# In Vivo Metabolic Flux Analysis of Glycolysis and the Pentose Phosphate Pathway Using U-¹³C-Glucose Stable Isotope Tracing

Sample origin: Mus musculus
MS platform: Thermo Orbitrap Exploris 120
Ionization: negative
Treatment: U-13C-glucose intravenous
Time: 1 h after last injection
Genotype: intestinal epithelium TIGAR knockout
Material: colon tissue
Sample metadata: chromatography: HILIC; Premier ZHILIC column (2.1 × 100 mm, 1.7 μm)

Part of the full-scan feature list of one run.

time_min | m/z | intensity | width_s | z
3.88 | 271.004 | 5.3e7 | 1 | 1
3.88 | 277.058 | 1.6e7 | 1 | 1
3.88 | 91.050 | 4.9e6 | 2 | -
3.88 | 208.985 | 4.5e6 | 1 | -
3.88 | 89.044 | 2.8e6 | 2 | 1
3.88 | 112.052 | 2.6e6 | 3 | -
3.88 | 141.016 | 3.6e7 | 1 | 1
3.88 | 130.062 | 1.0e7 | 1 | 1
3.88 | 235.036 | 7.3e6 | 1 | -
3.88 | 241.091 | 7.2e6 | 1 | 1
3.88 | 212.064 | 6.6e6 | 1 | 1
3.88 | 283.113 | 6.3e6 | 1 | 1
3.89 | 416.053 | 5.5e6 | 1 | 1
3.89 | 498.056 | 4.4e6 | 2 | -
3.89 | 580.059 | 4.3e6 | 1 | 1
3.89 | 662.062 | 4.0e6 | 2 | 1
3.89 | 622.081 | 3.8e6 | 1 | 1
3.89 | 452.020 | 3.7e6 | 2 | 1
3.89 | 540.078 | 3.6e6 | 2 | -
3.89 | 458.074 | 3.5e6 | 2 | 1
3.89 | 704.084 | 3.4e6 | 2 | 1
3.89 | 370.016 | 3.4e6 | 2 | 1
3.89 | 534.023 | 3.3e6 | 2 | 1
3.89 | 616.026 | 3.3e6 | 2 | 1
3.89 | 744.065 | 3.2e6 | 1 | -
3.89 | 786.087 | 2.7e6 | 2 | 1
3.89 | 376.071 | 2.5e6 | 2 | -
3.89 | 780.032 | 2.1e6 | 2 | 1
3.90 | 130.062 | 4.8e6 | 1 | -
3.90 | 698.029 | 2.8e6 | 2 | 1
3.91 | 567.006 | 2.1e6 | 8 | 1
3.91 | 141.017 | 3.2e8 | 2 | 1
3.91 | 305.023 | 2.1e8 | 4 | 1
3.91 | 387.026 | 1.9e8 | 4 | 1
3.91 | 223.020 | 1.0e8 | 3 | 1
3.91 | 961.047 | 1.5e7 | 4 | 1
3.91 | 201.071 | 2.6e6 | 4 | -
3.92 | 551.032 | 1.6e8 | 4 | 1
3.92 | 469.029 | 1.4e8 | 4 | 1
3.92 | 633.035 | 1.3e8 | 4 | 1
3.92 | 715.038 | 1.1e8 | 4 | 1
3.92 | 797.041 | 4.4e7 | 4 | 1
3.92 | 879.044 | 2.3e7 | 4 | 1
3.92 | 202.079 | 9.0e6 | 4 | 1
3.92 | 70.338 | 6.4e6 | 2 | -
3.92 | 79.449 | 5.3e6 | 4 | -
3.92 | 88.561 | 2.2e6 | 4 | -
3.92 | 141.017 | 2.9e8 | 1 | 1
3.92 | 118.051 | 5.8e6 | 2 | -
3.92 | 203.087 | 5.0e6 | 4 | -
3.93 | 200.054 | 6.1e6 | 2 | -
3.93 | 1002.049 | 2.4e6 | 4 | 1
3.93 | 141.017 | 2.8e8 | 2 | -
3.93 | 1043.050 | 4.7e6 | 4 | -
3.93 | 446.063 | 3.6e6 | 5 | 1
3.94 | 307.027 | 3.3e6 | 4 | -
3.94 | 649.009 | 2.2e6 | 8 | -
3.95 | 364.060 | 2.5e6 | 5 | -
3.95 | 142.020 | 1.1e7 | 2 | -
3.95 | 528.066 | 2.8e6 | 6 | 1
3.95 | 692.072 | 2.5e6 | 4 | -
3.95 | 118.051 | 1.0e7 | 4 | -
3.95 | 200.054 | 8.1e6 | 4 | 1
3.95 | 821.003 | 2.1e6 | 7 | -
3.96 | 610.069 | 2.7e6 | 6 | -
3.96 | 903.006 | 2.1e6 | 6 | -
3.96 | 731.012 | 2.1e6 | 8 | 1
3.97 | 259.091 | 2.2e6 | 4 | 1
3.97 | 141.017 | 1.7e8 | 2 | 1
4.02 | 108.012 | 5.6e6 | 1 | -
4.03 | 181.029 | 3.4e6 | 2 | 1
4.03 | 190.016 | 2.9e6 | 2 | -
4.03 | 108.012 | 9.8e6 | 2 | 1
4.03 | 249.053 | 2.6e6 | 2 | 1
4.03 | 124.007 | 2.4e6 | 4 | -
4.04 | 239.014 | 2.9e6 | 2 | 1
4.12 | 135.030 | 3.5e6 | 6 | -
4.20 | 135.030 | 7.8e6 | 2 | 1
4.20 | 321.083 | 1.5e7 | 2 | 1
4.21 | 141.017 | 4.8e6 | 4 | -
4.24 | 135.030 | 6.1e6 | 3 | -
4.24 | 115.004 | 3.2e6 | 2 | -
4.26 | 74.025 | 3.5e6 | 1 | -
4.26 | 179.056 | 2.5e6 | 3 | 1
4.27 | 142.999 | 2.5e6 | 4 | 1
4.28 | 145.062 | 5.6e6 | 1 | -
4.28 | 74.025 | 5.5e6 | 2 | 1
4.29 | 127.051 | 2.2e6 | 1 | -
4.29 | 113.024 | 2.1e6 | 1 | -
4.30 | 195.051 | 2.2e6 | 5 | -
4.30 | 87.009 | 1.3e7 | 2 | -
4.31 | 175.025 | 4.1e8 | 2 | 1
4.31 | 176.028 | 3.0e7 | 4 | 1
4.31 | 71.014 | 1.4e7 | 2 | -
4.31 | 145.062 | 1.4e7 | 2 | 1
4.31 | 127.051 | 3.2e6 | 4 | 1
4.31 | 245.043 | 2.8e7 | 2 | 1
4.31 | 359.043 | 4.2e6 | 3 | 1
4.32 | 115.004 | 9.1e7 | 1 | 1
4.32 | 87.009 | 1.3e7 | 2 | 1
4.32 | 113.024 | 3.6e6 | 2 | 1
4.32 | 373.039 | 1.0e7 | 3 | 1
4.32 | 202.079 | 3.6e6 | 3 | 1
4.32 | 203.087 | 2.2e6 | 4 | -
4.33 | 571.053 | 4.4e6 | 3 | 1
4.33 | 389.013 | 2.4e6 | 3 | -
4.33 | 587.027 | 2.2e6 | 3 | 1
4.33 | 115.004 | 7.0e7 | 2 | -
4.33 | 177.029 | 3.9e6 | 2 | -
4.34 | 71.014 | 1.1e7 | 1 | 1
4.35 | 176.028 | 1.1e7 | 1 | -
4.37 | 145.062 | 9.6e6 | 2 | 1
4.38 | 471.183 | 3.2e6 | 2 | 1
4.39 | 145.062 | 1.1e7 | 1 | -
4.39 | 325.114 | 5.2e6 | 3 | 1
4.39 | 135.030 | 4.1e6 | 4 | -
4.41 | 195.051 | 3.9e6 | 5 | 1
4.41 | 141.017 | 2.1e6 | 1 | -
4.41 | 242.080 | 1.4e8 | 3 | 1
4.42 | 316.117 | 4.5e7 | 3 | 1
4.42 | 573.219 | 7.7e6 | 3 | 1
4.42 | 830.322 | 6.6e6 | 3 | 1
4.42 | 131.046 | 7.2e6 | 1 | -
4.42 | 165.040 | 2.4e6 | 2 | -
4.42 | 115.004 | 2.1e6 | 3 | -
4.43 | 113.036 | 3.7e6 | 3 | 1
4.44 | 131.046 | 7.8e6 | 3 | 1
4.44 | 104.035 | 8.6e6 | 2 | 1
4.45 | 285.082 | 2.3e6 | 2 | 1
4.45 | 258.071 | 3.9e6 | 3 | 1
4.46 | 74.025 | 3.8e6 | 2 | -
4.46 | 104.035 | 9.8e6 | 1 | 1
4.47 | 231.060 | 3.0e6 | 3 | 1
4.51 | 87.009 | 2.6e6 | 1 | -
4.52 | 87.009 | 8.6e6 | 1 | -
4.53 | 165.040 | 3.4e6 | 2 | 1
4.53 | 99.009 | 2.1e6 | 1 | -
4.53 | 147.030 | 6.9e6 | 1 | 1
4.54 | 131.046 | 5.8e6 | 4 | -
4.54 | 74.025 | 5.7e6 | 2 | 1
4.54 | 113.036 | 2.6e6 | 1 | -
4.54 | 179.056 | 3.7e8 | 1 | 1
4.54 | 177.040 | 3.3e6 | 1 | 1
4.54 | 96.970 | 2.7e6 | 2 | -
4.54 | 232.094 | 2.5e6 | 2 | 1
4.55 | 308.099 | 4.2e7 | 2 | -
4.55 | 309.102 | 1.7e7 | 2 | -
4.55 | 104.035 | 1.7e7 | 2 | -
4.55 | 311.109 | 1.5e7 | 2 | -
4.55 | 310.106 | 1.2e7 | 2 | -
4.55 | 147.030 | 8.1e6 | 1 | 1
4.55 | 312.112 | 6.4e6 | 2 | -
4.55 | 313.116 | 4.8e6 | 2 | -
4.55 | 145.062 | 4.3e6 | 3 | -
4.55 | 154.062 | 4.3e6 | 4 | 1
4.55 | 101.024 | 3.4e6 | 2 | 1
4.55 | 124.007 | 3.3e6 | 3 | -
4.55 | 119.035 | 2.8e6 | 2 | -
4.55 | 90.019 | 2.2e6 | 2 | -
4.55 | 238.156 | 2.2e6 | 2 | 1
4.55 | 220.083 | 2.1e6 | 2 | -
4.55 | 239.077 | 5.0e7 | 3 | -
4.55 | 87.009 | 3.2e7 | 2 | 1
4.55 | 314.119 | 6.4e6 | 2 | 1
4.55 | 74.025 | 5.7e6 | 3 | -
4.55 | 170.046 | 4.1e6 | 2 | -
4.56 | 202.079 | 4.3e6 | 3 | 1
4.56 | 290.088 | 3.3e6 | 2 | -
4.56 | 161.046 | 4.4e7 | 3 | 1
4.56 | 180.059 | 3.1e7 | 2 | 1
4.56 | 125.024 | 3.2e6 | 2 | -
4.56 | 159.030 | 3.1e6 | 3 | -
4.56 | 359.119 | 3.1e6 | 2 | 1
4.56 | 274.177 | 1.9e7 | 2 | 1
4.56 | 240.081 | 4.8e6 | 3 | 1
4.56 | 117.019 | 4.6e6 | 3 | -
4.56 | 85.029 | 3.9e6 | 3 | -
4.56 | 191.020 | 3.8e6 | 3 | 1
4.56 | 101.024 | 3.7e6 | 2 | -
4.56 | 177.041 | 3.5e6 | 2 | -
4.56 | 89.024 | 2.6e6 | 4 | -
4.56 | 203.087 | 2.4e6 | 3 | -
4.57 | 214.049 | 1.7e7 | 2 | 1
4.57 | 215.033 | 1.4e7 | 4 | 1
4.57 | 129.019 | 8.3e6 | 3 | 1
4.57 | 99.009 | 4.6e6 | 3 | 1
4.57 | 111.009 | 2.5e6 | 4 | 1
4.57 | 116.929 | 2.3e6 | 7 | -
4.57 | 147.030 | 1.2e7 | 3 | 1
4.57 | 129.019 | 1.0e7 | 1 | 1
4.57 | 104.035 | 9.0e6 | 2 | -
4.57 | 71.014 | 3.1e6 | 3 | -
4.57 | 83.014 | 2.4e6 | 4 | -
4.58 | 141.017 | 2.7e6 | 16 | -
4.68 | 239.077 | 4.6e6 | 2 | 1
4.68 | 129.019 | 4.0e6 | 2 | -
4.68 | 87.009 | 2.9e6 | 2 | -
4.78 | 194.906 | 2.6e6 | 3 | -
4.78 | 134.895 | 2.4e6 | 3 | -
4.78 | 572.080 | 3.4e7 | 2 | 1
